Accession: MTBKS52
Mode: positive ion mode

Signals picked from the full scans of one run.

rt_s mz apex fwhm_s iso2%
57 696.731 3.3e1 4 -
57 293.073 3.3e1 3 -
57 1455.496 2.9e1 2 -
57 1225.884 2.7e1 3 -
57 189.043 2.4e1 4 -
57 104.074 1.7e1 4 -
58 134.048 5.1e1 7 -
58 360.153 4.0e1 5 -
58 725.215 4.6e1 5 -
58 264.029 3.6e1 6 -
58 370.082 3.2e1 3 -
58 1139.270 2.9e1 3 -
59 1543.339 3.1e1 3 -
59 1202.265 2.3e1 3 -
59 273.082 1.1e1 4 -
59 531.069 4.8e1 3 -
59 776.125 4.2e1 5 -
59 161.100 2.9e1 4 -
59 499.131 2.5e1 3 -
59 210.948 1.4e1 5 -
60 306.008 3.3e1 4 -
60 324.019 2.1e1 4 -
60 368.005 1.7e1 6 -
60 264.024 2.8e1 4 -
60 463.070 2.0e1 5 -
60 897.057 1.0e1 4 -
61 397.045 3.5e1 3 -
61 433.024 2.7e1 7 -
61 414.050 2.3e1 4 -
61 435.024 1.7e1 4 -
61 123.053 9.1e0 3 -
62 495.021 4.9e1 7 -
62 233.990 1.4e1 5 -
63 230.995 2.2e1 11 -
63 325.050 1.1e1 2 -
64 205.956 2.4e1 10 -
64 247.050 2.2e1 8 -
64 131.044 9.1e0 5 -
65 531.068 2.7e1 4 -
65 189.040 1.3e1 4 -
